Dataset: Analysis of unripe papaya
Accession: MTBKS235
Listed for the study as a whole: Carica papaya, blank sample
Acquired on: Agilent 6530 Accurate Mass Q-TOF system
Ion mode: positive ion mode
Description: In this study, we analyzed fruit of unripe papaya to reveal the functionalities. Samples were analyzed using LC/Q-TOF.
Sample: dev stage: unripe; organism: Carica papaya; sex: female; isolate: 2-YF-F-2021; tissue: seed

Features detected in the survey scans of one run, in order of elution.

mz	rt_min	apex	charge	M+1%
452.322	35.31	1.5e3	-	-
452.328	35.34	1.6e3	-	-
296.126	35.35	2.9e3	-	-
442.269	35.35	2.8e3	-	-
499.299	35.35	1.8e3	-	-
233.113	35.35	1.4e3	-	-
405.296	35.35	1.3e3	-	-
59.059	35.35	2.8e3	-	-
296.123	35.35	2.4e3	-	-
471.321	35.36	1.2e3	-	-
438.187	35.36	1.2e3	-	-
443.282	35.36	2.2e3	-	-
616.457	35.37	1.2e3	-	-
101.070	35.37	1.6e3	-	-
233.117	35.38	1.3e3	-	-
312.360	35.38	2.5e3	-	-
427.372	35.40	1.2e3	-	-
394.351	35.40	1.2e3	-	-
115.083	35.40	1.2e3	-	-
422.297	35.41	1.2e3	-	-
442.276	35.41	1.5e3	-	-
427.308	35.41	1.3e3	-	-
291.191	35.44	1.3e3	-	-
394.347	35.44	1.2e3	-	-
127.109	35.45	1.2e3	-	-
452.330	35.45	1.6e3	-	-
226.178	35.46	1.3e3	-	-
205.140	35.47	1.2e3	-	-
158.080	35.48	1.2e3	-	-
304.296	35.49	1.3e3	-	-
352.311	35.49	1.5e3	-	-
405.297	35.50	1.2e3	-	-
114.090	35.50	1.8e3	-	-
546.485	35.50	1.4e3	-	-
484.378	35.50	1.2e3	-	-
350.322	35.51	1.4e3	-	-
117.091	35.51	1.2e3	-	-
427.306	35.51	1.2e3	-	-
452.320	35.52	1.6e3	-	-
275.162	35.52	1.3e3	-	-
450.353	35.53	2.8e3	-	-
193.143	35.53	1.4e3	-	-
244.188	35.53	1.2e3	-	-
427.371	35.53	1.8e3	-	-
477.363	35.54	2.6e3	1	40
172.099	35.54	1.8e3	-	-
405.295	35.54	1.4e3	-	-
440.354	35.54	1.5e3	-	-
321.203	35.55	3.7e3	-	-
392.286	35.55	1.6e3	-	-
546.482	35.55	1.3e3	-	-
155.151	35.55	1.3e3	-	-
441.297	35.58	2.2e3	-	-
509.316	35.58	1.6e3	-	-
452.325	35.59	1.6e3	-	-
449.326	35.60	1.4e3	-	-
457.276	35.60	1.9e3	-	-
275.162	35.62	1.4e3	-	-
509.322	35.64	1.7e3	-	-
230.245	35.64	1.3e3	-	-
419.472	35.65	2.3e3	-	-
529.414	35.65	1.8e3	-	-
180.072	35.67	1.6e3	-	-
457.277	35.67	1.4e3	-	-
503.408	35.68	1.8e3	-	-
115.083	35.69	1.3e3	-	-
509.321	35.70	2.4e3	1	40
427.370	35.70	2.1e3	-	-
629.382	35.70	1.9e3	-	-
529.414	35.70	1.9e3	-	-
663.449	35.70	1.3e3	-	-
516.418	35.70	1.3e3	-	-
452.334	35.71	1.8e3	-	-
205.083	35.71	1.2e3	-	-
244.189	35.71	1.2e3	-	-
456.284	35.72	1.6e3	-	-
392.284	35.73	1.7e3	-	-
226.178	35.73	1.5e3	-	-
441.305	35.74	1.8e3	-	-
275.162	35.76	1.5e3	-	-
493.348	35.76	3.0e3	-	-
452.320	35.76	1.3e3	-	-
392.289	35.79	1.4e3	-	-
207.158	35.79	1.2e3	-	-
155.152	35.79	1.2e3	-	-
180.072	35.80	3.4e3	-	-
133.064	35.81	1.4e3	-	-
452.323	35.84	1.8e3	-	-
172.131	35.84	1.3e3	-	-
529.411	35.84	1.2e3	-	-
275.165	35.85	1.2e3	-	-
452.318	35.85	1.7e3	-	-
117.091	35.86	1.2e3	-	-
441.306	35.88	2.0e3	-	-
494.351	35.88	1.2e3	-	-
279.158	35.89	3.3e3	1	22
228.194	35.89	2.5e3	-	-
668.612	35.89	2.4e3	-	-
441.300	35.89	1.8e3	-	-
457.275	35.89	1.4e3	-	-
158.080	35.89	1.2e3	-	-
155.152	35.89	1.3e3	-	-
328.262	35.89	1.3e3	-	-
427.372	35.91	2.4e3	-	-
244.189	35.91	1.3e3	-	-
685.198	35.92	1.4e3	-	-
341.394	35.92	1.3e3	-	-
684.544	35.93	1.2e3	-	-
278.209	35.94	2.7e3	-	-
127.146	35.94	1.5e3	-	-
226.178	35.94	1.5e3	-	-
503.409	35.94	1.4e3	-	-
449.334	35.94	1.3e3	-	-
205.083	35.94	1.3e3	-	-
244.187	35.95	1.2e3	-	-
760.570	35.95	1.2e3	-	-
172.096	35.96	2.3e3	-	-
529.413	35.96	1.7e3	1	42
228.195	35.96	3.2e3	-	-
403.230	35.96	1.8e3	1	26
628.485	35.96	1.3e3	-	-
629.375	35.97	2.3e3	-	-
130.049	35.97	1.9e3	-	-
312.359	35.97	1.8e3	1	27
182.188	35.97	1.2e3	-	-
444.393	35.98	1.3e3	-	-
669.615	35.98	1.3e3	-	-
127.110	35.98	1.2e3	-	-
427.366	35.99	2.1e3	-	-
528.407	35.99	1.2e3	-	-
292.198	35.99	1.2e3	-	-
456.283	35.99	1.3e3	-	-
328.255	36.00	1.5e3	-	-
484.380	36.00	1.2e3	-	-
392.285	36.00	1.9e3	-	-
317.266	36.02	1.7e3	-	-
449.328	36.04	1.3e3	2	45
405.295	36.04	1.2e3	-	-
522.592	36.04	1.5e3	-	-
629.455	36.04	1.3e3	-	-
230.245	36.04	1.3e3	-	-
352.307	36.05	1.2e3	-	-
716.545	36.06	1.4e3	1	42
403.235	36.07	1.3e3	-	-
488.564	36.08	1.7e3	-	-
452.322	36.08	1.7e3	-	-
226.180	36.08	1.6e3	-	-
529.412	36.08	1.2e3	-	-
490.396	36.09	2.1e3	-	-
369.570	36.09	1.2e3	-	-
452.317	36.09	1.7e3	-	-
427.371	36.11	2.2e3	-	-
516.419	36.11	1.4e3	-	-
716.550	36.11	1.4e3	-	-
540.443	36.11	1.4e3	-	-
103.955	36.12	1.7e3	-	-
172.096	36.13	2.2e3	-	-
115.085	36.13	1.4e3	-	-
144.981	36.16	1.3e3	-	-
528.406	36.16	1.4e3	-	-
457.272	36.18	1.5e3	-	-
427.372	36.18	2.1e3	-	-
672.522	36.18	1.9e3	-	-
161.058	36.18	1.4e3	-	-
452.379	36.19	2.8e3	-	-
450.352	36.19	1.7e3	-	-
403.230	36.20	1.3e3	-	-
270.278	36.20	1.5e3	-	-
440.357	36.21	1.2e3	-	-
205.085	36.21	1.2e3	-	-
427.363	36.21	2.2e3	-	-
341.393	36.22	1.2e3	-	-
449.331	36.23	1.4e3	-	-
228.194	36.23	2.9e3	-	-
291.196	36.23	2.5e3	-	-
452.320	36.23	1.6e3	-	-
405.296	36.24	1.7e3	-	-
444.390	36.24	1.4e3	-	-
629.373	36.26	2.3e3	-	-
244.191	36.27	1.2e3	-	-
628.491	36.28	2.8e3	-	-
336.316	36.28	1.3e3	-	-
427.309	36.28	1.3e3	-	-
230.245	36.28	1.2e3	-	-
354.334	36.29	2.0e3	-	-
419.468	36.29	1.9e3	-	-
452.383	36.30	2.6e3	-	-
629.480	36.30	1.6e3	-	-
403.234	36.30	1.5e3	-	-
155.149	36.31	1.2e3	-	-
193.143	36.32	1.3e3	-	-
396.327	36.33	1.3e3	-	-
427.370	36.33	2.4e3	-	-
291.193	36.33	2.9e3	-	-
117.092	36.33	1.4e3	-	-
261.111	36.34	1.2e3	-	-
405.290	36.34	1.2e3	-	-
452.377	36.35	2.3e3	-	-
392.289	36.35	1.9e3	-	-
336.318	36.35	1.6e3	-	-
449.331	36.35	1.4e3	-	-
207.156	36.35	1.2e3	-	-
279.157	36.36	3.3e3	-	-
626.494	36.36	2.3e3	-	-
107.070	36.37	1.6e3	-	-
155.151	36.38	1.2e3	-	-
502.400	36.39	1.2e3	-	-
584.470	36.39	2.7e3	-	-
427.372	36.39	2.3e3	-	-
408.364	36.40	3.2e3	1	30
740.624	36.40	1.2e3	-	-
452.375	36.40	2.1e3	-	-
585.469	36.40	1.2e3	-	-
370.427	36.43	1.8e3	-	-
419.474	36.43	1.5e3	-	-
450.353	36.43	1.4e3	-	-
628.479	36.44	1.4e3	-	-
103.955	36.45	1.3e3	-	-
405.297	36.47	1.2e3	-	-
452.365	36.47	2.1e3	-	-
228.195	36.48	2.8e3	-	-
540.442	36.49	3.5e3	-	-
629.375	36.51	2.2e3	-	-
449.331	36.51	1.2e3	-	-
392.285	36.52	2.1e3	-	-
427.362	36.52	2.0e3	-	-
541.445	36.52	1.2e3	-	-
450.349	36.53	1.4e3	-	-
304.294	36.54	1.3e3	-	-
327.248	36.54	1.2e3	-	-
698.593	36.55	1.2e3	-	-
823.505	36.55	1.2e3	-	-
370.430	36.56	1.2e3	-	-
207.158	36.56	1.2e3	-	-
450.354	36.57	1.4e3	-	-
193.142	36.57	1.4e3	-	-
291.194	36.58	2.5e3	-	-
449.335	36.59	1.2e3	-	-
688.194	36.59	1.2e3	-	-
638.600	36.60	1.7e3	-	-
497.420	36.62	1.4e3	-	-
193.143	36.62	1.2e3	-	-
370.427	36.64	1.6e3	-	-
122.094	36.64	1.4e3	-	-
471.344	36.64	1.2e3	-	-
101.070	36.66	1.2e3	-	-
173.130	36.67	1.4e3	-	-
453.379	36.67	3.4e3	-	-
427.372	36.67	2.5e3	-	-
433.327	36.67	1.3e3	-	-
230.245	36.67	1.3e3	-	-
155.147	36.67	1.2e3	-	-
486.392	36.68	1.7e3	-	-
449.326	36.68	1.3e3	-	-
368.313	36.68	1.2e3	-	-
172.094	36.68	1.8e3	-	-
408.303	36.68	1.5e3	-	-
214.178	36.68	1.5e3	-	-
698.585	36.68	1.2e3	-	-
193.147	36.68	1.2e3	-	-
208.167	36.70	3.5e3	-	-
445.381	36.70	2.8e3	-	-
198.183	36.70	2.2e3	-	-
377.228	36.70	2.1e3	1	33
424.280	36.70	1.9e3	-	-
486.387	36.70	1.5e3	-	-
191.143	36.70	1.4e3	-	-
229.197	36.70	2.4e3	-	-
418.369	36.70	1.5e3	-	-
209.155	36.70	2.4e3	-	-
392.289	36.71	1.9e3	-	-
431.378	36.71	1.6e3	-	-
430.362	36.71	1.7e3	-	-
449.332	36.72	1.3e3	-	-
450.351	36.73	1.2e3	-	-
291.195	36.75	1.7e3	-	-
449.326	36.77	1.5e3	-	-
435.343	36.78	3.0e3	-	-
347.311	36.78	2.2e3	-	-
130.050	36.82	1.6e3	-	-
433.194	36.82	1.4e3	-	-
823.509	36.82	1.4e3	-	-
320.311	36.82	1.4e3	-	-
663.448	36.82	1.2e3	-	-
261.108	36.82	1.2e3	-	-
405.298	36.82	1.2e3	-	-
291.190	36.84	1.4e3	-	-
493.389	36.86	1.3e3	-	-
346.291	36.87	1.5e3	-	-
427.307	36.87	1.2e3	-	-
399.235	36.87	1.5e3	-	-
528.406	36.88	1.2e3	-	-
275.161	36.88	1.2e3	-	-
291.193	36.88	1.7e3	-	-
466.389	36.88	1.2e3	-	-
421.319	36.89	1.7e3	1	43
477.364	36.89	1.4e3	-	-
408.356	36.89	1.2e3	-	-
256.225	36.89	1.2e3	-	-
450.351	36.89	1.4e3	-	-
230.246	36.89	1.3e3	-	-
433.324	36.89	1.4e3	-	-
341.394	36.89	1.2e3	-	-
688.194	36.90	1.7e3	-	-
304.294	36.90	1.2e3	-	-
193.143	36.91	1.2e3	-	-
427.308	36.92	1.3e3	-	-
453.378	36.92	1.2e3	-	-
484.380	36.92	1.2e3	-	-
449.331	36.96	1.3e3	-	-
424.354	36.96	1.4e3	-	-
740.631	36.96	1.3e3	-	-
629.374	36.98	1.5e3	-	-
193.150	36.99	1.5e3	-	-
291.196	36.99	1.4e3	-	-
408.359	36.99	1.3e3	-	-
155.150	36.99	1.3e3	-	-
208.167	37.00	3.7e3	-	-
59.059	37.00	2.7e3	-	-
486.388	37.00	1.9e3	-	-
424.280	37.00	1.9e3	-	-
430.363	37.00	1.8e3	-	-
771.640	37.00	1.6e3	-	-
698.587	37.00	1.4e3	-	-
211.169	37.00	1.3e3	-	-
209.154	37.00	2.3e3	-	-
418.367	37.00	2.2e3	-	-
433.330	37.00	1.2e3	-	-
408.304	37.01	2.2e3	1	33
431.377	37.01	1.6e3	-	-
117.091	37.01	1.2e3	-	-
172.099	37.02	1.8e3	-	-
214.177	37.02	1.7e3	-	-
198.183	37.02	3.3e3	-	-
193.152	37.03	2.0e3	-	-
173.131	37.03	1.4e3	-	-
191.141	37.04	1.6e3	-	-
489.398	37.04	1.5e3	-	-
433.326	37.04	1.4e3	-	-
408.305	37.05	1.4e3	-	-
175.144	37.05	1.3e3	-	-
399.233	37.07	1.6e3	-	-
279.157	37.08	3.1e3	-	-
449.330	37.08	1.5e3	-	-
303.287	37.08	1.4e3	-	-
193.148	37.08	1.3e3	-	-
114.091	37.09	1.4e3	-	-
616.466	37.10	1.4e3	-	-
440.354	37.10	1.2e3	-	-
291.193	37.11	1.7e3	-	-
698.591	37.11	1.3e3	-	-
414.351	37.16	1.3e3	-	-
684.567	37.18	1.4e3	-	-
823.505	37.18	1.8e3	-	-
516.421	37.18	1.5e3	1	42
403.230	37.18	1.3e3	-	-
230.243	37.19	1.2e3	-	-
414.355	37.19	1.2e3	-	-
489.394	37.20	2.0e3	-	-
663.451	37.21	1.2e3	-	-
656.526	37.21	1.3e3	-	-
414.355	37.22	1.4e3	-	-
392.286	37.22	2.4e3	-	-
433.328	37.22	2.0e3	-	-
712.600	37.22	1.4e3	-	-
245.191	37.22	1.2e3	-	-
341.391	37.23	1.3e3	-	-
740.631	37.23	1.8e3	-	-
698.585	37.24	2.1e3	-	-
172.096	37.25	2.5e3	-	-
208.166	37.25	1.6e3	-	-
193.144	37.25	1.2e3	-	-
230.245	37.25	1.4e3	-	-
616.465	37.25	1.2e3	-	-
726.616	37.26	1.5e3	-	-
427.371	37.28	3.1e3	-	-
312.358	37.28	1.6e3	-	-
726.624	37.28	1.3e3	-	-
230.242	37.28	1.3e3	-	-
433.324	37.28	1.5e3	-	-
130.049	37.30	2.2e3	-	-
628.376	37.30	1.7e3	-	-
291.196	37.30	1.7e3	-	-
405.298	37.30	1.4e3	-	-
688.194	37.31	2.0e3	-	-
155.150	37.31	1.3e3	-	-
628.372	37.32	2.1e3	-	-
452.368	37.32	1.7e3	-	-
279.155	37.33	2.3e3	-	-
122.095	37.34	1.2e3	-	-
688.195	37.35	2.0e3	1	47
399.234	37.35	1.4e3	-	-
684.561	37.36	1.3e3	-	-
452.354	37.38	1.3e3	-	-
208.168	37.38	1.2e3	-	-
115.084	37.38	2.3e3	-	-
366.370	37.38	1.2e3	-	-
338.339	37.40	1.6e3	-	-
155.148	37.41	1.2e3	-	-
421.319	37.41	1.3e3	-	-
